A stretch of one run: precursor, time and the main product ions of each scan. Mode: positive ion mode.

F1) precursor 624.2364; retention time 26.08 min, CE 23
88.9781/1000|224.0405/771|233.8170/698|254.7476/814|264.7046/770|287.2743/724|370.3731/796|457.6873/950|496.0010/854|610.9769/786

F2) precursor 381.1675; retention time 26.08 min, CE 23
81.9088/68|96.9860/63|156.9112/65|174.8938/73|212.7844/76|240.9683/73|242.2229/80|262.8581/70|301.3078/71|381.1669/1000

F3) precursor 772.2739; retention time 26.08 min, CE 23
107.9668/1000|170.1328/470|287.0146/515|290.9155/495|301.7221/546|326.3145/606|390.9536/493|438.1520/646|484.3820/656|552.9910/494|587.0737/484|624.0076/502|647.9105/465|731.5666/492

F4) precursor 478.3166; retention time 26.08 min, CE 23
62.5576/752|97.1388/830|111.6720/812|118.0227/884|119.6505/827|153.0079/833|167.7726/982|371.6254/1000

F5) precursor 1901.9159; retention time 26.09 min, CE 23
152.2128/736|171.5235/805|260.6331/676|273.2926/709|467.2972/792|501.4057/838|644.6777/921|1190.0938/1000

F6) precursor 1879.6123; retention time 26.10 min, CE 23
171.1941/785|200.0619/952|214.3710/775|255.5895/788|295.1408/795|353.7918/769|361.1837/848|454.5067/849|506.4369/809|720.0394/825|735.8738/772|1103.4912/812|1383.8954/835|1769.2964/1000

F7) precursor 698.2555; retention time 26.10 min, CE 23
150.1460/571|215.7502/618|221.0858/605|239.0958/1000|295.1038/888|369.1222/993|377.2415/511|528.0498/501|561.0443/614|647.8402/577|682.5295/532

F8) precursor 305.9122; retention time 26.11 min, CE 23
59.0252/660|59.9878/486|69.0754/537|91.9522/477|202.0656/1000|220.8956/563|237.0311/507|244.8843/524

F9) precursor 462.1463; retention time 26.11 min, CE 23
52.8833/875|58.4346/774|59.7391/805|59.7871/873|63.7524/878|78.7672/761|97.9880/799|102.3827/743|149.4954/828|308.1293/1000

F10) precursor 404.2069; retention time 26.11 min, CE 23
56.6856/812|64.9051/823|66.1233/913|83.2293/927|90.9941/868|122.5500/852|162.9186/1000|288.4521/879

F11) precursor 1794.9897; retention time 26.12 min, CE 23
194.6764/940|198.8735/960|267.7838/1000|352.2174/907|527.5228/999

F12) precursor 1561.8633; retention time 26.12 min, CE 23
193.4011/828|297.9266/917|301.0450/911|530.7958/981|587.9110/966|903.1255/1000

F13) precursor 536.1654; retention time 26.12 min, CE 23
73.0096/221|196.0703/227|281.0508/265|285.0362/197|293.6873/202|299.0606/1000|357.3486/190|408.8454/182|503.1079/221

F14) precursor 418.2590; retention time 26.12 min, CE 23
60.2133/968|78.6701/805|80.2909/875|80.4619/732|115.7911/869|123.7991/887|170.9571/1000|262.7474/987

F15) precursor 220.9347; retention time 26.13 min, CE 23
52.6533/176|56.6981/193|61.6843/175|77.7864/181|82.7082/161|90.9766/1000|102.3568/200

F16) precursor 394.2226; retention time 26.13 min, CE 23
50.3429/928|57.3773/739|104.2871/808|226.5381/1000|244.4775/911|294.7842/969

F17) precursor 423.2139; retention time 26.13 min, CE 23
53.3739/98|59.2811/76|59.4182/81|72.6287/88|146.6805/77|168.5061/91|212.2116/88|257.5886/82|423.2145/1000

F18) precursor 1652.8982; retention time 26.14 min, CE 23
155.7561/805|155.9651/875|183.6083/873|282.1498/854|339.1154/935|407.8361/804|490.7325/858|604.6692/917|712.8795/812|731.0300/869|800.9247/864|911.7162/985|957.6360/909|1083.4808/938|1109.6693/1000|1355.8909/883

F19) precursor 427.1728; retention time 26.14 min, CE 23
69.9449/158|145.9562/155|228.9382/166|243.7678/150|279.3083/166|292.6909/154|303.2812/159|423.0110/183|427.1725/1000

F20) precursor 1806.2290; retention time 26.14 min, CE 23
172.7271/678|187.0803/735|201.9532/637|355.0385/717|436.5141/647|497.0524/592|607.8679/582|735.5619/650|758.2146/741|1044.2271/868|1762.4707/1000

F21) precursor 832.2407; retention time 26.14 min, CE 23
88.9340/75|107.9670/110|111.1468/94|128.1625/85|151.8797/83|179.7840/76|217.0198/98|221.0845/115|239.0950/196|259.8424/81|281.0501/108|299.0621/345|355.0699/1000|374.0392/103|415.0389/135|429.0888/255|592.6251/83|629.9960/81|705.9124/92|764.2501/99

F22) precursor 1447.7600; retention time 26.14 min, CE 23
302.0193/1000

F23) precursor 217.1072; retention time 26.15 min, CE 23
48.9696/155|64.0264/168|107.9539/161|155.0704/176|217.1064/1000

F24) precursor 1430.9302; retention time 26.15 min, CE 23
281.7029/844|284.9731/789|418.3114/861|434.4631/719|626.5935/912|827.9117/893|1099.8473/1000|1182.3782/789|1381.9348/858

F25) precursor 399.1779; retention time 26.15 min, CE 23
138.9720/29|144.0295/24|295.7144/27|319.2191/25|348.1494/25|353.9824/22|399.1775/1000

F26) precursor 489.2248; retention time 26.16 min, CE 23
55.0562/62|61.0880/61|67.9226/65|83.0203/70|202.0657/119|489.2241/1000

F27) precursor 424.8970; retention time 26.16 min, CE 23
63.9749/1000|146.1035/939|412.7701/882

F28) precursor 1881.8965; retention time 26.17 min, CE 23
184.9279/777|203.8596/908|246.9027/781|250.3399/859|331.3344/1000|342.2249/875|413.7179/935|926.6855/991

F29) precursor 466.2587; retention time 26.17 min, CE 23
66.9996/977|109.1261/997|155.1161/914|233.7523/1000

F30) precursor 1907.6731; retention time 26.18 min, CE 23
157.3056/620|191.3219/573|202.0890/1000|516.0669/705|572.2300/532|839.5132/556|1202.8483/562

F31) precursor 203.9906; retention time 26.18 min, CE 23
105.8680/120|181.0065/134|203.9904/1000

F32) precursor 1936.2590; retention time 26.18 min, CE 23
277.5858/882|391.1981/873|965.7023/800|1049.8239/1000|1191.8333/834|1253.3562/968|1565.7035/854

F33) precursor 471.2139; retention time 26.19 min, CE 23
73.0303/161|127.8850/158|211.7547/180|471.2134/1000

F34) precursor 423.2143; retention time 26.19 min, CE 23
88.9781/908|100.9025/847|109.0020/865|187.8663/873|377.1487/1000|379.2810/926|402.7943/880

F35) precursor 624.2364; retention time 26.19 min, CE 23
105.6783/919|113.4719/873|144.1399/887|164.7153/848|169.3882/1000|219.8827/886|270.6628/887|345.6097/904|435.6195/798|440.2661/897

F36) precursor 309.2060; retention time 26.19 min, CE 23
58.9189/1000|71.8962/935|147.8942/877|278.7686/973

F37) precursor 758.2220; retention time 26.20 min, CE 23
113.1025/44|149.0450/92|167.0561/80|197.7774/45|221.0849/139|239.0953/193|281.0513/227|295.1046/91|299.0617/1000|341.0192/53|355.0692/466|359.0281/352|415.0363/447|427.4219/51|429.0888/624|441.3335/48|463.1535/45|473.5179/46|503.1079/495|511.2276/44|570.4763/44|572.9757/54|727.9907/44|758.2226/78

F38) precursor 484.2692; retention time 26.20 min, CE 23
195.9129/351|242.2533/319|368.2813/342|484.2748/1000

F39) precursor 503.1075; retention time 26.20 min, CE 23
149.0450/437|257.1182/295|281.0523/326|299.0617/1000|344.9774/325|358.9128/303|415.0380/744|452.5251/296|472.6609/305

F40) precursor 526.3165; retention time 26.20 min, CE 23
116.8664/1000|121.0281/858|251.1588/941|295.9824/958

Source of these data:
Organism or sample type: Homo sapiens
MS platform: Thermo Orbitrap Exploris 240
Study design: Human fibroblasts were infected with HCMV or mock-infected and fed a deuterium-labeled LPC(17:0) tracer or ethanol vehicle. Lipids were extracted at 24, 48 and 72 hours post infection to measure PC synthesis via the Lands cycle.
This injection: time: 48 hours post infection; treatment: HCMV infection (TB40/E-GFP); material: cultured fibroblast cells; strain: HFF-hTERT fibroblasts; sample source: Primary human fibroblast cells (HFF)
Title: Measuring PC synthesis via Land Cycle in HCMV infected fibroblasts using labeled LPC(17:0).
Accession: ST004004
